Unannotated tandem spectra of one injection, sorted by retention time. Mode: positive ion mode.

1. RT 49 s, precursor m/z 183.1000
[97.9660:12]
[112.9536:20]
[113.0635:23]
[113.9594:11]
[116.9671:4]
[123.0403:17]
[124.0789:17]
[131.9482:19]
[131.9752:18]
[132.9732:18]
[141.9584:30]
[142.9609:17]
[143.9562:12]
[156.1369:19]
[159.9696:100]
[159.9930:17]
[161.9630:6]
[165.0873:14]
[165.7982:5]
[167.1101:28]
[177.9768:34]
[183.0995:74]

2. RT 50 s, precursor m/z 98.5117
[87.0009:54]
[96.0082:100]

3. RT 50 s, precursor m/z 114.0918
[96.0823:9]
[114.0923:100]

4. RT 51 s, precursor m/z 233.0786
[113.9658:12]
[117.0402:6]
[142.0924:16]
[153.0865:9]
[154.9393:12]
[164.9852:12]
[165.0542:8]
[169.1142:8]
[172.0559:11]
[172.9960:10]
[175.1151:9]
[176.1136:4]
[186.9929:7]
[199.1005:8]
[206.0009:12]
[213.0362:11]
[215.1290:11]
[215.1742:7]
[217.1119:9]
[233.0792:100]

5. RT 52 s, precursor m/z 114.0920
[113.1397:5]
[113.8682:12]
[113.9849:23]
[114.0917:100]

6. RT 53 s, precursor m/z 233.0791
[125.0597:28]
[141.0516:22]
[169.0858:8]
[173.9857:22]
[191.0132:22]
[199.0977:24]
[212.9492:15]
[217.1119:25]
[217.1538:27]
[233.0771:100]

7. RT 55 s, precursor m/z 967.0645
[203.0470:22]
[209.0738:31]
[229.1102:30]
[243.1269:30]
[249.9281:32]
[319.9318:28]
[321.9190:28]
[463.9551:24]
[513.1618:29]
[565.9069:24]
[575.9437:24]
[582.1337:24]
[592.8547:31]
[599.9720:21]
[642.9473:28]
[654.8934:29]
[677.9746:25]
[746.8395:26]
[861.0447:25]
[901.2164:24]
[922.0157:100]
[923.0235:50]

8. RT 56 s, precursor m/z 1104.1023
[165.0823:22]
[181.0494:18]
[181.0869:18]
[183.0990:100]
[184.1036:20]
[518.8154:20]
[606.7791:12]
[662.8281:19]
[675.9694:14]
[682.8506:16]
[686.7679:12]
[687.8781:13]
[690.2264:16]
[716.9014:17]
[808.9542:18]
[879.9424:18]
[881.9899:17]
[904.7886:12]
[911.4564:13]
[940.8154:17]
[943.9878:14]
[944.9928:15]

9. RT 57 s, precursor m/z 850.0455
[132.1104:30]
[236.9547:34]
[261.9684:28]
[313.1270:26]
[317.9330:26]
[319.9283:30]
[398.8772:29]
[411.9377:24]
[421.9925:22]
[457.0612:40]
[490.9097:27]
[543.9725:34]
[563.9650:36]
[675.9764:68]
[691.9772:22]
[695.9678:28]
[704.1257:26]
[806.7112:23]
[808.0084:100]
[808.9901:38]
[850.0419:72]
[850.0502:30]

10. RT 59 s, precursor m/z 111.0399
[87.0043:53]
[88.0227:100]
[88.9794:36]
[97.0278:14]
[99.0117:47]

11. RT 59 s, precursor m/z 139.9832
[84.9581:26]
[95.0465:39]
[99.0453:58]
[112.0617:62]
[116.9650:100]
[118.0425:44]
[135.8357:5]
[137.0339:61]
[139.9829:44]

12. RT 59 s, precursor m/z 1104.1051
[181.0872:19]
[183.0990:100]
[184.1004:26]
[185.0462:12]
[223.0901:18]
[251.1617:13]
[411.8611:16]
[573.0468:10]
[594.0607:12]
[673.9760:19]
[689.7358:13]
[712.6392:23]
[731.9152:11]
[755.4755:17]
[815.9355:16]
[847.4373:16]
[919.8242:13]
[943.9743:14]
[944.0285:13]
[947.1497:14]
[982.9422:14]
[1010.9553:11]

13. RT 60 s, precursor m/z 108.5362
[97.5165:45]
[98.5119:100]
[105.0187:41]

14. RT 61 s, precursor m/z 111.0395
[87.0046:33]
[88.0200:34]
[90.5256:38]
[98.5123:100]
[99.5108:33]
[99.5303:79]
[107.5642:16]
[108.1940:9]
[108.5189:34]

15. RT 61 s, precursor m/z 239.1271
[78.0397:32]
[83.0870:30]
[89.0657:41]
[93.9045:40]
[105.0343:79]
[117.0926:44]
[131.0819:18]
[133.0901:25]
[145.0891:35]
[149.1301:18]
[163.0754:100]
[164.0774:33]
[179.1366:15]
[191.0186:22]
[205.2055:26]
[205.8439:35]
[221.0692:35]
[221.1848:27]
[223.0662:27]
[223.1152:31]
[223.1327:25]
[235.0154:29]

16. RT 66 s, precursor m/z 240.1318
[105.0364:36]
[117.0918:42]
[119.0445:33]
[123.0800:15]
[159.1193:57]
[163.0744:100]
[164.0723:40]
[165.0924:48]
[170.0564:59]
[177.1227:29]
[182.0592:45]
[200.9814:35]
[207.0578:36]
[221.9808:18]
[223.1196:42]
[224.2286:37]

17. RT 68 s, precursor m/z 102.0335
[74.9794:5]
[79.0174:76]
[84.9585:55]
[88.0237:47]
[97.0285:100]

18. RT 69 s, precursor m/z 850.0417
[161.0359:69]
[216.9537:49]
[261.1099:45]
[297.9395:44]
[299.9295:50]
[320.9388:51]
[359.9391:52]
[370.9713:47]
[403.9593:46]
[407.0097:38]
[487.8004:39]
[496.9536:45]
[525.1922:38]
[580.7961:39]
[656.9909:48]
[661.6513:40]
[675.9692:42]
[696.9748:56]
[784.8905:43]
[807.9985:100]
[808.9916:73]
[850.0373:46]

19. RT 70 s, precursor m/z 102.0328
[79.0209:31]
[85.0244:25]
[88.0236:100]
[97.0266:38]
[97.0434:7]

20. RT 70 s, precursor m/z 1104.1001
[166.9367:15]
[181.0842:22]
[183.0991:100]
[183.1768:3]
[184.1018:40]
[241.0637:21]
[249.2057:6]
[471.1637:16]
[656.9297:17]
[657.9543:20]
[798.7748:12]
[811.8176:17]
[814.0338:12]
[834.3510:17]
[845.0600:5]
[943.9581:22]
[944.0052:15]
[1039.9365:13]
[1040.9193:10]
[1099.1870:13]

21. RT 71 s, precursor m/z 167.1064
[84.9584:59]
[99.0433:61]
[105.0655:50]
[109.0630:77]
[120.9828:70]
[121.1009:33]
[125.9862:60]
[141.0515:41]
[148.0251:90]
[148.9820:54]
[151.0996:70]
[154.9887:38]
[162.0060:100]
[163.0299:54]

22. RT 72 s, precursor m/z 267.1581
[84.9090:27]
[164.0850:35]
[169.1322:48]
[176.0765:23]
[203.1914:27]
[204.9806:36]
[207.1007:20]
[230.9070:27]
[244.8999:33]
[249.1743:18]
[251.0355:27]
[251.0922:28]
[267.1561:100]

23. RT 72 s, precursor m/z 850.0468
[249.8965:12]
[299.9260:13]
[319.9316:12]
[334.8219:16]
[360.9505:12]
[366.9807:16]
[379.8610:12]
[396.9735:16]
[399.0517:20]
[469.9561:12]
[542.9202:15]
[546.9575:13]
[552.0090:13]
[564.9609:12]
[567.1132:13]
[616.3110:21]
[626.1414:14]
[696.0040:16]
[706.6173:17]
[807.9926:100]
[808.9915:21]
[850.0483:18]

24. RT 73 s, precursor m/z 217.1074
[94.0914:73]
[105.0696:47]
[109.0725:38]
[125.0952:43]
[135.0790:43]
[141.0539:48]
[155.1175:40]
[160.1013:58]
[176.9297:34]
[181.0922:22]
[183.0988:100]
[199.1313:37]
[217.1073:37]

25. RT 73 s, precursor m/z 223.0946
[97.0630:66]
[99.0405:75]
[113.9658:54]
[117.0510:52]
[139.9605:53]
[142.9562:59]
[149.0573:64]
[159.9680:100]
[173.0718:58]
[177.0593:86]
[177.9757:75]
[182.9848:49]
[187.1370:59]
[189.1275:60]
[198.1843:47]
[203.0243:60]
[205.1230:37]
[210.1473:15]
[212.0826:57]
[214.7632:45]

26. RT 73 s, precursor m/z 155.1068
[94.9651:58]
[99.0413:90]
[112.9726:55]
[127.0170:71]
[128.9646:60]
[130.9977:100]
[131.9756:17]
[137.0594:32]
[137.1316:38]
[139.0847:81]
[155.1083:74]

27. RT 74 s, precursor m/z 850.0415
[154.0102:30]
[230.9252:39]
[232.9385:28]
[245.9332:26]
[248.9108:39]
[254.9786:26]
[281.0860:29]
[319.9440:35]
[391.9317:24]
[524.1631:28]
[543.9554:30]
[552.9202:32]
[734.6385:39]
[735.8784:34]
[750.1569:30]
[760.8887:27]
[775.3679:27]
[797.9490:35]
[806.0898:27]
[807.9979:100]
[847.8361:28]
[850.0460:58]

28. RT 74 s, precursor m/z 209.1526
[93.0242:37]
[99.0433:41]
[116.0722:63]
[139.1151:77]
[143.9968:65]
[149.0589:100]
[149.1859:11]
[153.0913:41]
[167.0677:29]
[175.0966:37]
[182.9885:52]
[194.0556:58]
[209.1514:33]

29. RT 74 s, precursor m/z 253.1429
[97.0630:85]
[101.0616:70]
[121.1075:82]
[141.1366:100]
[153.9781:89]
[159.0817:71]
[195.0983:100]
[217.1411:73]
[235.1312:55]
[237.1107:38]
[237.1443:70]
[237.2270:69]

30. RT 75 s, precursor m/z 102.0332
[79.0163:100]
[88.0200:50]
[97.0282:79]
[100.0350:59]

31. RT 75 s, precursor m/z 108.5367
[89.0619:64]
[89.9609:28]
[98.4151:72]
[98.5116:100]
[98.8238:45]

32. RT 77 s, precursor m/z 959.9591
[183.0934:49]
[217.0035:50]
[302.0265:24]
[329.9726:34]
[337.0994:45]
[366.9884:33]
[498.0887:35]
[569.7391:34]
[571.0590:45]
[621.9205:22]
[660.9510:39]
[670.7951:48]
[685.1226:23]
[719.0906:31]
[727.1735:29]
[770.9459:29]
[788.9113:51]
[791.0624:32]
[824.8632:48]
[957.6769:37]
[958.0153:29]
[959.9559:100]

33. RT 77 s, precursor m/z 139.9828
[84.9639:43]
[95.0833:61]
[97.0669:56]
[98.9543:70]
[102.9268:34]
[102.9692:56]
[111.0454:21]
[116.9671:17]
[117.9668:72]
[123.0845:53]
[127.0506:50]
[136.1254:6]
[139.9822:100]

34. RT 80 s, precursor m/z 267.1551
[99.1185:40]
[152.9758:23]
[165.1282:39]
[171.1132:13]
[174.1063:36]
[177.1598:18]
[185.1299:27]
[196.9883:23]
[203.0158:24]
[203.1772:18]
[207.0636:36]
[208.1148:27]
[209.1111:28]
[222.9920:29]
[227.1015:18]
[249.1398:53]
[250.0663:25]
[251.2056:21]
[267.1566:100]

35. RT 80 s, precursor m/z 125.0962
[81.0716:57]
[89.9459:39]
[95.0523:25]
[125.0997:100]

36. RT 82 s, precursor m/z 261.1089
[111.1188:32]
[123.0800:24]
[125.0975:39]
[127.1089:40]
[155.1051:7]
[167.1114:39]
[169.0883:44]
[180.1144:36]
[185.1083:15]
[202.1499:24]
[207.1351:34]
[209.1514:34]
[221.0695:39]
[225.1508:31]
[226.0960:14]
[243.1795:29]
[245.1738:29]
[261.1104:100]

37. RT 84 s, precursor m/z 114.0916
[79.0510:10]
[114.0910:100]

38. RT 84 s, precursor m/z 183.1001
[93.0664:19]
[95.0833:12]
[97.9687:22]
[99.9495:16]
[113.9602:33]
[113.9752:20]
[116.9692:12]
[123.0514:18]
[131.9733:13]
[132.9663:24]
[141.9715:20]
[142.9609:12]
[143.0703:14]
[149.0427:20]
[156.1367:19]
[159.9702:74]
[161.0485:29]
[167.1473:18]
[169.1322:14]
[176.8953:18]
[177.9778:14]
[183.0976:100]

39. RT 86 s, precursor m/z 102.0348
[88.0227:100]
[89.0206:85]
[97.0238:59]

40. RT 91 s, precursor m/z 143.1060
[84.9585:50]
[99.0453:19]
[100.0310:25]
[107.0889:37]
[113.9637:28]
[125.0663:33]
[125.0961:100]
[125.9818:14]
[131.0273:37]
[143.1086:89]

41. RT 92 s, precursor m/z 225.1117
[82.0249:38]
[97.1139:31]
[97.9678:40]
[113.9616:18]
[127.1148:77]
[141.9573:36]
[142.9681:34]
[149.0937:45]
[159.9680:28]
[165.0899:38]
[169.1297:32]
[174.1063:38]
[177.9837:55]
[178.0208:8]
[178.1641:15]
[179.0674:34]
[179.0967:34]
[183.1042:41]
[207.1367:45]
[209.1140:21]
[210.1243:35]
[225.1087:100]

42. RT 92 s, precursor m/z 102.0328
[79.0202:40]
[85.0299:27]
[88.0238:100]
[88.0648:6]
[97.0259:26]

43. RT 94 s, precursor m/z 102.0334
[88.0251:100]
[90.5276:28]
[97.0239:11]
[99.5366:37]

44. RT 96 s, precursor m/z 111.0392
[88.0219:86]
[97.0121:83]
[97.0278:68]
[99.0126:100]

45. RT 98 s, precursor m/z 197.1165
[113.9617:100]
[121.0245:68]
[136.0861:63]
[137.8823:55]
[140.0453:45]
[154.9839:22]
[162.1024:56]
[181.0816:52]

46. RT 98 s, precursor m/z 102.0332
[79.0175:100]
[85.0263:14]
[88.0229:89]

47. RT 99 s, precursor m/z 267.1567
[159.9680:28]
[165.0541:37]
[183.1045:56]
[191.1010:24]
[205.0802:28]
[213.0768:28]
[223.1315:50]
[226.9577:34]
[231.1307:27]
[233.0750:40]
[249.1461:33]
[255.0326:45]
[265.1407:15]
[267.1556:100]

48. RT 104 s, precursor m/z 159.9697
[98.9543:48]
[107.0864:40]
[113.9828:49]
[125.9907:46]
[141.0139:39]
[141.0603:75]
[141.0930:100]
[143.0704:39]

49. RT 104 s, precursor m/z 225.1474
[93.0473:57]
[99.0434:46]
[104.8517:49]
[104.8721:60]
[105.0676:56]
[113.9659:49]
[123.0779:41]
[141.9574:48]
[151.1104:38]
[156.1120:36]
[159.9656:57]
[165.1283:60]
[167.1423:55]
[173.1320:49]
[177.9784:37]
[183.9903:46]
[191.1451:42]
[197.1111:53]
[202.9904:48]
[209.1141:100]
[209.1520:46]
[212.1319:63]

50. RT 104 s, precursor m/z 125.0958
[83.0834:43]
[125.0952:100]

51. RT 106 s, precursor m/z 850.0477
[183.0989:39]
[227.9323:34]
[236.9609:44]
[246.9233:38]
[255.0296:48]
[260.9816:40]
[279.0734:47]
[299.9332:38]
[348.9734:33]
[440.0565:56]
[447.0862:35]
[494.9572:36]
[500.9949:30]
[530.9211:36]
[543.9680:30]
[545.2067:42]
[622.1390:40]
[680.0175:35]
[699.5861:46]
[808.0031:85]
[810.0017:35]
[850.0539:100]

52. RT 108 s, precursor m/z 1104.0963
[181.0922:16]
[182.8568:13]
[183.1001:100]
[184.0954:10]
[185.0542:19]
[193.0158:9]
[366.1435:13]
[383.0877:12]
[498.9321:11]
[554.1458:17]
[565.9683:11]
[692.6413:9]
[774.1617:14]
[790.8500:18]
[807.0554:19]
[827.7949:13]
[877.8206:9]
[945.0151:11]
[948.6487:12]
[960.2133:13]
[975.1229:10]
[1039.9346:20]

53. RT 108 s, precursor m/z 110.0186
[87.0046:37]
[89.4206:26]
[89.5043:33]
[96.0121:32]
[96.5076:24]
[98.5123:100]
[98.8021:19]
[99.5088:26]
[99.5313:75]

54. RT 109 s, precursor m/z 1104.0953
[167.0651:51]
[181.0844:39]
[183.1000:100]
[183.1230:43]
[184.1037:38]
[185.1110:33]
[338.8756:36]
[424.8272:43]
[457.0994:28]
[555.0305:37]
[585.0005:49]
[650.0742:29]
[681.0024:45]
[763.1113:29]
[818.8166:27]
[831.8951:40]
[891.1586:36]
[892.7319:26]
[923.0522:32]
[952.8782:39]
[968.6959:34]
[1028.9728:34]

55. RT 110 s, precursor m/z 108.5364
[76.9982:81]
[77.9958:100]
[80.0599:81]
[96.0044:89]
[98.9701:33]

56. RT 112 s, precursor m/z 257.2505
[109.0621:45]
[117.0423:48]
[133.0809:55]
[137.0221:36]
[153.0839:35]
[163.0738:100]
[163.1199:38]
[164.0810:36]
[167.0754:45]
[167.1036:48]
[181.1216:51]
[200.9476:36]
[223.0632:53]
[233.0719:44]
[238.2293:37]
[239.1261:34]
[239.1498:50]
[239.1578:36]
[240.1508:29]
[240.9895:38]
[241.1037:48]
[241.1377:29]

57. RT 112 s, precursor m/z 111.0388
[90.5276:39]
[97.0257:35]
[98.5107:100]
[99.0116:59]
[99.5286:29]
[107.5147:41]
[108.5354:27]

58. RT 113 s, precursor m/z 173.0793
[97.0650:38]
[113.9637:29]
[137.0571:29]
[137.0943:12]
[139.0730:27]
[155.0791:38]
[155.1150:38]
[173.0776:100]

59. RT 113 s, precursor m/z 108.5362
[87.0046:52]
[95.0077:48]
[97.5146:50]
[98.5125:100]

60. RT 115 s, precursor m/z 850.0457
[181.0441:36]
[236.9516:42]
[257.1292:33]
[309.1471:42]
[317.9401:54]
[323.1222:35]
[328.9624:50]
[338.9343:46]
[343.0863:40]
[388.9792:41]
[451.9501:63]
[575.9485:42]
[614.0778:34]
[622.8531:35]
[623.0317:34]
[671.0529:49]
[693.9973:37]
[707.0143:36]
[715.0505:35]
[807.9930:100]
[808.9685:47]
[850.0492:51]

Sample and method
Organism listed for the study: Homo sapiens
Mass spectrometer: maXis
Preparation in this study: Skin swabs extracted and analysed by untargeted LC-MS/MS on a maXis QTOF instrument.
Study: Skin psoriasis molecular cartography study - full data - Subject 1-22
